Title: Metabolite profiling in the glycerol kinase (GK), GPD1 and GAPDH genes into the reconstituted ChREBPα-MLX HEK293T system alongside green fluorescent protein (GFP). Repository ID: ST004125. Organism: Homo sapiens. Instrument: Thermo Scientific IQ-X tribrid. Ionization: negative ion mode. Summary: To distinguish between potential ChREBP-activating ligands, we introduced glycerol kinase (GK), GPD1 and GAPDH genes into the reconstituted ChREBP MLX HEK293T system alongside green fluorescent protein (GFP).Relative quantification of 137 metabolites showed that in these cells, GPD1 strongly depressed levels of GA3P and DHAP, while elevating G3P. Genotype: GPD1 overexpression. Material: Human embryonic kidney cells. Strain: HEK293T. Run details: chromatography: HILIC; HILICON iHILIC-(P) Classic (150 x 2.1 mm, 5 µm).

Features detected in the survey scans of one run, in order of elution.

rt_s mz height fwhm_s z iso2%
987 88.040 2.2e5 13 - -
987 265.147 6.6e4 153 - -
987 148.040 1.9e4 163 - -
987 306.171 1.4e4 158 - -
988 125.024 1.7e4 163 - -
990 74.025 1.4e5 161 - -
990 112.985 1.0e5 93 - -
990 98.967 6.1e4 20 - -
990 102.056 4.8e4 161 - -
995 97.029 1.5e4 161 - -
996 122.967 6.7e4 6 - -
996 166.957 4.4e4 6 - -
996 188.939 3.6e4 6 - -
996 162.960 2.7e4 6 - -
996 228.931 2.2e4 11 - -
996 310.877 1.6e4 6 - -
998 100.040 3.1e4 111 - -
1000 115.003 1.8e4 21 - -
1000 145.062 1.4e4 160 - -
1001 119.976 1.3e4 23 - -
1005 88.040 2.1e5 7 - -
1005 91.028 1.6e4 158 - -
1008 116.072 7.9e4 80 - -
1008 112.040 3.1e4 161 - -
1008 91.022 2.7e4 161 - -
1008 283.264 1.8e4 160 - -
1009 94.983 2.6e4 25 - -
1009 86.025 2.2e4 161 - -
1014 93.034 3.0e4 161 - -
1014 116.035 2.9e4 158 - -
1014 71.014 2.0e4 160 - -
1014 146.966 1.4e4 135 - -
1016 122.967 9.7e4 7 - -
1016 166.957 6.1e4 7 - -
1016 188.939 4.5e4 7 - -
1016 162.960 4.4e4 8 - -
1016 119.976 3.4e4 8 - -
1016 310.877 2.1e4 7 - -
1016 85.999 1.8e4 7 - -
1018 82.030 3.5e4 161 - -
1021 98.967 6.5e4 36 - -
1021 176.843 4.1e4 156 - -
1021 73.029 1.7e4 160 - -
1023 88.040 2.1e5 21 - -
1023 118.051 1.3e5 25 - -
1023 95.980 6.2e4 160 - -
1027 255.233 4.1e4 160 - -
1029 134.047 1.4e5 21 - -
1029 116.928 7.1e4 106 - -
1029 194.906 5.9e4 104 - -
1029 115.040 2.5e4 160 - -
1029 162.960 2.1e4 7 - -
1029 134.894 2.1e4 101 - -
1031 112.985 9.8e4 26 - -
1031 102.020 4.7e4 18 - -
1032 119.976 2.3e4 16 - -
1034 88.040 2.2e5 54 - -
1034 101.024 8.2e4 140 - -
1034 118.957 2.9e4 50 - -
1037 178.840 1.3e4 155 - -
1039 102.019 4.5e4 13 - -
1039 115.004 1.8e4 65 - -
1040 99.009 1.2e4 158 - -
1042 113.024 2.0e4 161 - -
1044 96.970 2.1e5 160 - -
1044 130.051 2.4e4 161 - -
1045 119.976 4.7e4 8 - -
1045 178.843 2.6e4 156 - -
1045 85.999 1.6e4 10 - -
1047 98.967 6.2e4 11 - -
1049 100.040 3.1e4 50 - -
1050 123.056 1.6e4 160 - -
1052 134.047 1.5e5 21 - -
1052 127.015 3.9e4 158 - -
1052 180.840 2.4e4 156 - -
1052 172.970 2.0e4 151 - -
1053 118.051 1.3e5 19 - -
1053 112.985 1.0e5 28 - -
1053 102.019 4.7e4 8 - -
1053 127.051 2.8e4 163 - -
1053 110.025 2.2e4 161 - -
1053 164.071 2.1e4 161 - -
1053 109.041 2.1e4 161 - -
1055 135.045 2.5e4 163 - -
1057 114.020 1.8e4 160 - -
1058 129.038 1.3e4 158 - -
1060 179.056 1.2e5 161 - -
1060 157.062 3.8e4 156 - -
1060 140.996 3.4e4 156 - -
1060 85.029 2.2e4 161 - -
1062 90.028 7.2e4 11 - -
1062 89.027 5.2e4 45 - -
1063 102.019 4.9e4 24 - -
1063 111.020 4.0e4 161 - -
1063 101.061 2.2e4 161 - -
1065 88.004 1.5e4 161 - -
1065 94.984 1.4e4 88 - -
1066 121.029 6.9e4 161 - -
1068 270.812 3.0e4 158 - -
1068 87.045 2.1e4 161 - -
